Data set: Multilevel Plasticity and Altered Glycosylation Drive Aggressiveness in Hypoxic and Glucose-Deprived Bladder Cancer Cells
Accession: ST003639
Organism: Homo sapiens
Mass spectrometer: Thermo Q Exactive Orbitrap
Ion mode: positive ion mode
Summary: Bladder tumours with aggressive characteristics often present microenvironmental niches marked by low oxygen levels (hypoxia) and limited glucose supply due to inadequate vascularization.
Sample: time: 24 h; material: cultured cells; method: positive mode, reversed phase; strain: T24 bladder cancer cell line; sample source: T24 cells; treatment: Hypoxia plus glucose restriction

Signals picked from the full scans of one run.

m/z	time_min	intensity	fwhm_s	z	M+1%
135.1172	11.02	5.8e4	23	-	-
551.4833	11.05	1.1e5	247	-	-
756.5512	11.05	9.8e4	198	-	-
587.4834	11.05	7.2e4	247	-	-
630.5263	11.05	6.1e4	28	-	-
206.0998	11.05	5.5e4	13	-	-
493.4972	11.07	1.2e5	86	-	-
539.4832	11.07	1.1e5	183	-	-
554.4470	11.07	8.4e4	166	-	-
148.1120	11.07	6.7e4	5	-	-
214.1261	11.07	6.2e4	102	-	-
125.0599	11.07	5.7e4	28	-	-
137.1325	11.07	5.1e4	12	-	-
245.1358	11.11	7.0e4	17	-	-
216.1747	11.11	6.2e4	20	-	-
175.0814	11.11	5.5e4	15	-	-
176.1352	11.11	5.4e4	8	-	-
115.0757	11.11	5.0e4	12	-	-
503.4265	11.14	5.4e4	21	-	-
178.1589	11.14	4.8e4	9	-	-
199.1694	11.18	5.9e4	24	-	-
199.1302	11.18	5.9e4	23	-	-
86.0607	11.18	5.2e4	7	-	-
484.3940	11.18	5.2e4	12	-	-
589.4423	11.18	4.9e4	12	-	-
136.0300	11.20	3.2e5	12	-	-
556.4625	11.20	3.0e5	316	-	-
592.5115	11.20	2.5e5	302	-	-
566.4963	11.20	2.3e5	302	-	-
507.5133	11.20	2.3e5	301	1	37
519.5133	11.20	2.3e5	302	1	41
556.5119	11.20	2.1e5	305	-	-
531.5134	11.20	1.9e5	304	1	50
529.4979	11.20	1.7e5	297	-	-
517.4978	11.20	1.6e5	302	1	41
544.5126	11.20	1.5e5	301	-	-
444.4563	11.20	1.2e5	204	-	-
493.4422	11.20	1.2e5	125	-	-
602.4958	11.20	1.0e5	302	-	-
483.4575	11.20	9.4e4	137	-	-
577.4425	11.20	8.9e4	143	-	-
576.4819	11.20	8.9e4	251	-	-
588.4814	11.20	8.4e4	248	-	-
496.4633	11.20	7.5e4	125	-	-
467.4441	11.20	6.7e4	111	-	-
537.4667	11.20	5.6e4	11	-	-
540.4843	11.20	5.5e4	20	-	-
592.4600	11.20	5.4e4	26	-	-
608.5412	11.20	5.0e4	20	-	-
720.5525	11.20	5.0e4	5	-	-
136.0040	11.23	2.3e5	20	-	-
578.4963	11.23	2.1e5	302	-	-
553.4431	11.23	2.0e5	271	-	-
508.4629	11.23	2.0e5	171	-	-
554.4964	11.23	1.9e5	271	-	-
505.4428	11.23	1.7e5	166	-	-
604.5116	11.23	1.6e5	297	-	-
533.5289	11.23	1.5e5	301	-	-
680.4788	11.23	1.3e5	36	1	50
609.5047	11.23	1.2e5	202	-	-
577.4993	11.23	1.2e5	77	-	-
542.4473	11.23	1.1e5	220	-	-
580.4625	11.23	1.1e5	305	-	-
555.5153	11.23	1.1e5	306	-	-
542.4971	11.23	1.0e5	217	-	-
584.5425	11.23	9.7e4	48	-	-
527.4826	11.23	9.5e4	136	-	-
575.4837	11.23	8.5e4	305	-	-
524.5389	11.23	8.5e4	314	-	-
515.4829	11.23	8.4e4	202	-	-
619.4885	11.23	8.2e4	302	-	-
130.0435	11.23	7.7e4	281	-	-
552.4834	11.23	7.7e4	227	-	-
493.4598	11.23	7.6e4	244	-	-
469.4414	11.23	6.6e4	11	-	-
470.3783	11.23	6.5e4	106	-	-
84.5090	11.23	5.5e4	208	-	-
757.5544	11.23	5.4e4	12	-	-
177.1023	11.23	4.7e4	15	-	-
136.0376	11.25	2.4e5	34	-	-
136.0316	11.25	2.4e5	13	-	-
498.4782	11.25	1.1e5	250	-	-
701.5572	11.25	8.5e4	89	-	-
129.1105	11.25	6.7e4	101	-	-
85.0848	11.25	6.4e4	61	-	-
560.5178	11.25	5.2e4	30	-	-
90.0749	11.25	5.0e4	13	-	-
569.5143	11.27	1.1e5	281	-	-
110.0604	11.27	5.9e4	89	-	-
134.0636	11.29	3.0e5	369	-	-
705.5820	11.29	5.6e4	127	-	-
580.5116	11.32	3.1e5	306	-	-
541.4432	11.32	2.8e5	255	-	-
593.4742	11.32	2.7e5	305	-	-
495.4586	11.32	2.1e5	175	-	-
591.4581	11.32	1.4e5	312	-	-
462.4093	11.32	1.2e5	285	-	-
605.4739	11.32	1.1e5	302	-	-
618.5263	11.32	1.0e5	291	-	-
616.5110	11.32	9.4e4	124	-	-
564.4825	11.32	7.5e4	309	-	-
481.4412	11.32	7.2e4	73	-	-
566.4465	11.32	6.3e4	147	-	-
539.5189	11.32	6.2e4	43	-	-
603.4585	11.32	6.1e4	69	-	-
491.4442	11.32	6.0e4	80	-	-
155.1067	11.32	6.0e4	48	-	-
561.4681	11.32	6.0e4	8	-	-
137.0596	11.32	5.8e4	11	-	-
123.0554	11.32	5.7e4	27	-	-
591.5152	11.32	5.2e4	9	-	-
809.5845	11.32	4.7e4	12	-	-
497.4747	11.34	3.2e5	312	-	-
579.4585	11.34	2.5e5	312	-	-
565.4989	11.34	1.2e5	298	-	-
623.5194	11.34	7.5e4	306	-	-
515.4278	11.34	6.8e4	97	-	-
174.0901	11.34	6.7e4	48	-	-
213.0232	11.34	6.1e4	23	-	-
774.5974	11.34	5.9e4	46	-	-
154.1227	11.34	5.2e4	11	-	-
456.4562	11.36	1.6e5	327	-	-
206.0998	11.36	5.1e4	9	-	-
150.0861	11.36	4.5e4	15	-	-
198.1852	11.38	5.7e4	9	-	-
153.1275	11.38	5.5e4	18	-	-
111.1172	11.38	5.0e4	13	-	-
687.1996	11.41	2.3e5	301	-	-
147.0917	11.41	9.0e4	365	-	-
220.1823	11.41	5.4e4	16	-	-
136.0392	11.45	2.5e5	7	-	-
512.4940	11.47	1.9e5	252	-	-
109.0110	11.47	1.5e5	302	-	-
130.1228	11.47	1.4e5	232	-	-
503.4818	11.47	6.8e4	24	-	-
527.4275	11.47	6.2e4	53	-	-
633.5043	11.47	5.7e4	16	-	-
620.5416	11.47	5.3e4	15	-	-
510.4785	11.50	2.5e5	290	-	-
611.5205	11.50	9.0e4	74	-	-
548.5404	11.50	7.1e4	302	-	-
174.0914	11.50	6.4e4	43	-	-
518.5014	11.50	5.8e4	22	-	-
754.5342	11.50	5.6e4	19	-	-
607.4892	11.52	1.3e5	305	-	-
429.3725	11.52	1.1e5	11	-	-
579.5149	11.52	7.4e4	40	-	-
522.5273	11.52	5.1e4	42	-	-
540.4846	11.52	4.8e4	11	-	-
250.9877	11.54	7.6e4	16	-	-
763.5918	11.54	5.7e4	11	-	-
123.0808	11.54	5.6e4	22	-	-
539.4279	11.54	4.9e4	9	-	-
135.0134	11.54	4.6e4	9	-	-
168.1383	11.54	4.2e4	17	-	-
558.5266	11.56	1.5e5	305	-	-
426.4091	11.56	6.7e4	50	-	-
512.4760	11.56	5.1e4	9	-	-
503.4272	11.56	5.0e4	16	-	-
161.1324	11.56	4.7e4	20	-	-
103.0951	11.56	4.7e4	30	-	-
136.0654	11.59	2.5e5	13	-	-
249.1849	11.59	1.4e5	7	-	-
447.3469	11.59	9.2e4	20	-	-
228.2321	11.59	5.5e4	8	-	-
591.5161	11.61	6.4e4	65	-	-
176.1351	11.61	6.4e4	253	-	-
506.5008	11.61	6.4e4	106	-	-
90.0919	11.61	5.7e4	201	-	-
137.1070	11.63	5.7e4	7	-	-
90.0749	11.63	5.0e4	26	-	-
427.3781	11.65	3.3e5	13	1	33
136.0047	11.65	2.8e5	23	-	-
444.4045	11.65	1.9e5	11	-	-
150.0860	11.65	4.9e4	9	-	-
764.5560	11.67	7.9e4	104	-	-
193.0876	11.70	1.8e5	329	-	-
336.3258	11.70	1.5e5	4	-	-
465.4286	11.74	4.5e4	28	-	-
620.5419	11.74	4.4e4	20	-	-
115.0757	11.74	4.3e4	11	-	-
171.0992	11.76	5.9e4	12	-	-
86.0971	11.76	5.2e4	16	-	-
155.1066	11.76	5.1e4	73	-	-
125.0599	11.76	4.7e4	34	-	-
136.0047	11.81	2.2e5	5	-	-
179.0637	11.83	2.9e5	501	-	-
245.1358	11.83	7.8e4	18	-	-
149.1173	11.83	5.2e4	34	-	-
199.1301	11.83	4.8e4	12	-	-
190.1224	11.85	4.9e4	12	-	-
608.4917	11.85	4.8e4	16	-	-
136.0378	11.88	3.1e5	8	-	-
151.0368	11.88	6.2e4	28	-	-
774.5967	11.88	5.5e4	9	-	-
503.4813	11.88	5.4e4	19	-	-
809.5832	11.88	4.8e4	11	-	-
185.1146	11.88	4.8e4	23	-	-
437.3970	11.88	4.5e4	23	-	-
546.5328	11.90	6.1e4	42	-	-
595.5298	11.90	5.7e4	34	-	-
449.3971	11.90	5.0e4	22	-	-
759.2197	11.92	1.5e5	300	-	-
85.0767	11.92	7.5e4	327	-	-
761.2190	11.92	6.0e4	39	-	-
137.1070	11.92	5.8e4	104	-	-
471.4754	11.92	5.7e4	26	-	-
193.1587	11.92	4.8e4	12	-	-
152.0330	11.94	3.3e5	316	-	-
596.4924	11.94	1.6e5	300	-	-
807.5701	11.94	1.2e5	104	-	-
190.1590	11.94	9.4e4	400	-	-
512.4759	11.94	6.7e4	15	-	-
765.5586	11.94	5.1e4	7	-	-
592.4602	11.94	4.8e4	19	-	-
136.0050	11.97	2.5e5	27	-	-
545.3986	11.97	1.1e5	5	-	-
605.5143	11.97	4.8e4	19	-	-
524.5181	11.99	5.4e4	20	-	-
136.0394	12.01	1.8e5	12	-	-
108.0448	12.01	8.9e4	324	-	-
608.5411	12.01	6.1e4	16	-	-
617.4734	12.01	4.8e4	22	-	-
121.9663	12.01	4.8e4	7	-	-
128.1435	12.01	4.7e4	20	-	-
539.4282	12.01	4.3e4	9	-	-
171.0991	12.03	5.6e4	49	-	-
189.1102	12.03	5.0e4	20	-	-
498.5032	12.03	4.8e4	15	-	-
632.5416	12.06	6.0e4	30	-	-
130.1641	12.08	4.8e4	31	-	-
628.1933	12.10	1.9e5	5	-	-
479.4443	12.10	5.6e4	90	-	-
537.4665	12.10	4.5e4	9	-	-
156.1384	12.12	7.8e4	545	-	-
148.1121	12.12	6.6e4	169	-	-
154.1227	12.12	6.0e4	58	-	-
530.5000	12.12	5.4e4	5	-	-
774.5974	12.12	4.8e4	12	-	-
532.4867	12.15	5.0e4	26	-	-
760.2185	12.17	1.1e5	300	1	55
174.0915	12.17	6.2e4	57	-	-
150.0863	12.17	5.7e4	26	-	-
484.3940	12.17	5.1e4	27	-	-
130.1988	12.17	4.9e4	40	-	-
174.1895	12.17	4.8e4	19	-	-
135.9779	12.19	3.3e5	5	-	-
188.1433	12.19	9.3e4	359	-	-
178.1590	12.19	4.9e4	49	-	-
189.1102	12.19	4.7e4	22	-	-
180.0640	12.21	8.3e4	317	-	-
284.2945	12.21	5.6e4	13	-	-
103.0951	12.21	5.2e4	15	-	-
633.5032	12.21	5.0e4	11	-	-
251.0468	12.21	5.0e4	19	-	-
136.0281	12.24	3.4e5	8	-	-
239.1488	12.24	2.8e5	305	-	-
136.0313	12.24	1.6e5	9	-	-
151.1118	12.24	6.9e4	231	-	-
547.5456	12.24	4.6e4	32	-	-
447.3470	12.24	4.6e4	19	-	-
185.1144	12.26	5.7e4	27	-	-
283.1749	12.26	5.1e4	9	-	-
467.4442	12.26	4.9e4	26	-	-
124.0760	12.28	6.0e4	47	-	-
150.0434	12.28	5.5e4	35	-	-
149.9884	12.28	5.4e4	81	-	-
174.1356	12.28	5.0e4	49	-	-
130.1642	12.28	4.9e4	11	-	-
527.4269	12.28	4.4e4	7	-	-
121.9663	12.28	4.3e4	11	-	-
806.5667	12.30	2.4e5	105	-	-
758.2194	12.30	2.0e5	300	-	-
832.5821	12.30	1.5e5	97	-	-
516.4267	12.30	6.5e4	12	-	-
605.5136	12.30	5.5e4	13	-	-
512.4760	12.30	5.4e4	15	-	-
457.4596	12.30	5.3e4	22	-	-
812.6135	12.30	5.2e4	20	-	-
139.9876	12.30	5.2e4	18	-	-
503.4265	12.30	4.4e4	41	-	-
86.0606	12.30	4.1e4	16	-	-
754.5332	12.33	6.0e4	9	-	-
174.0667	12.33	5.3e4	72	-	-
114.0593	12.33	4.4e4	13	-	-
809.5834	12.33	4.4e4	23	-	-
136.0614	12.35	1.7e5	8	-	-
159.0997	12.35	1.7e5	404	-	-
134.0967	12.35	9.4e4	538	-	-
216.1746	12.35	7.8e4	246	-	-
245.1358	12.35	7.8e4	45	-	-
270.3152	12.35	6.8e4	19	-	-
174.0889	12.35	5.2e4	35	-	-
570.5273	12.39	2.8e5	301	1	32
833.5851	12.39	8.5e4	96	-	-
431.3517	12.39	7.4e4	148	-	-
149.0599	12.39	6.1e4	49	-	-
123.0808	12.39	5.8e4	40	-	-
472.4877	12.39	5.6e4	47	-	-
85.0848	12.39	5.0e4	38	-	-
519.1386	12.39	4.4e4	11	-	-
590.4962	12.42	1.5e5	312	-	-
536.5399	12.42	1.1e5	291	-	-
550.5542	12.42	8.6e4	305	-	-
175.0814	12.42	5.4e4	80	-	-
168.1383	12.42	5.3e4	13	-	-
540.4846	12.42	5.3e4	15	-	-
81.0177	12.42	4.9e4	16	-	-
177.1023	12.44	5.4e4	65	-	-
136.0038	12.46	2.0e5	7	-	-
551.4274	12.46	6.4e4	55	-	-
620.5410	12.46	5.7e4	36	-	-
90.0749	12.46	5.5e4	58	-	-
514.4829	12.46	4.8e4	19	-	-
150.0309	12.46	4.1e4	11	-	-
692.5572	12.48	1.3e5	189	-	-
350.3415	12.48	1.1e5	7	-	-
367.3356	12.48	7.7e4	9	-	-
483.4754	12.48	5.5e4	9	-	-
481.4412	12.48	5.2e4	15	-	-
457.4595	12.48	4.8e4	23	-	-
256.1753	12.53	6.6e4	253	-	-
199.1300	12.53	5.6e4	58	-	-
426.4093	12.53	5.0e4	20	-	-
495.4757	12.53	4.4e4	9	-	-
546.5338	12.55	4.5e4	11	-	-
603.4583	12.55	4.4e4	14	-	-
581.5147	12.57	1.1e5	304	-	-
516.4563	12.57	5.5e4	35	-	-
493.4597	12.57	5.5e4	38	-	-
603.5172	12.57	5.0e4	18	-	-
592.4593	12.57	4.7e4	8	-	-
633.5036	12.57	4.5e4	11	-	-
240.1804	12.60	8.4e4	434	-	-
538.5543	12.60	8.1e4	306	-	-
270.3154	12.60	6.8e4	19	-	-
242.2840	12.60	4.5e4	11	-	-
130.1641	12.60	4.5e4	13	-	-
71.0863	12.62	2.8e5	5	-	-
190.0499	12.62	2.5e5	9	-	-
113.1328	12.62	2.5e5	7	-	-
261.1484	12.62	1.3e5	7	-	-
804.5505	12.62	1.0e5	35	-	-
397.2922	12.62	7.0e4	5	-	-
164.1071	12.62	6.1e4	65	-	-
608.5411	12.62	5.9e4	49	-	-
283.1749	12.62	4.4e4	38	-	-
773.5859	12.62	4.3e4	18	-	-
86.0607	12.62	4.1e4	8	-	-
134.0603	12.64	7.6e4	34	-	-
730.5371	12.64	5.4e4	41	-	-
251.0467	12.64	5.0e4	24	-	-
503.4816	12.66	5.9e4	80	-	-
425.3047	12.69	9.6e4	7	-	-
207.1591	12.69	5.0e4	24	-	-
388.3419	12.71	1.7e5	7	-	-
601.4994	12.71	5.1e4	14	-	-
137.1325	12.71	5.0e4	39	-	-
111.0444	12.71	5.0e4	9	-	-
393.2982	12.73	1.1e5	7	-	-
128.0819	12.73	5.0e4	13	-	-
157.0834	12.73	4.8e4	9	-	-
178.1589	12.78	4.6e4	14	-	-
223.0964	12.80	4.6e4	13	-	-
135.1172	12.80	4.0e4	11	-	-
718.5364	12.82	1.0e5	127	-	-
189.1102	12.82	5.1e4	24	-	-
190.1223	12.82	4.4e4	20	-	-
143.1259	12.84	8.9e4	397	-	-
774.5972	12.84	5.5e4	63	-	-
534.5018	12.84	4.0e4	14	-	-
719.5761	12.87	1.1e5	230	-	-
593.5146	12.87	8.6e4	295	-	-
591.5156	12.87	8.0e4	30	-	-
506.5008	12.87	5.9e4	19	-	-
560.5384	12.87	5.5e4	43	-	-
632.5412	12.87	5.2e4	28	-	-
522.5325	12.87	5.0e4	32	-	-
242.2841	12.87	4.8e4	16	-	-
909.2347	12.87	4.6e4	14	-	-
139.0611	12.87	4.0e4	9	-	-
175.0813	12.89	4.8e4	18	-	-
214.1260	12.89	4.5e4	20	-	-
164.1264	12.89	4.5e4	31	-	-
139.0808	12.91	1.3e5	297	-	-
546.5328	12.91	6.2e4	31	-	-
154.1227	12.91	5.1e4	32	-	-
527.4274	12.91	5.0e4	15	-	-
592.4600	12.91	4.9e4	27	-	-
114.0592	12.91	4.5e4	28	-	-
312.3258	12.93	1.1e5	7	-	-
123.0554	12.93	6.8e4	169	-	-
470.3782	12.93	5.5e4	57	-	-
261.1304	12.93	4.3e4	23	-	-
563.4834	12.96	9.6e4	291	-	-
589.4995	12.96	8.2e4	304	-	-
834.5931	12.96	5.2e4	12	-	-
515.4276	12.96	5.1e4	65	-	-
481.4411	12.96	4.7e4	38	-	-
426.4090	12.96	4.6e4	24	-	-
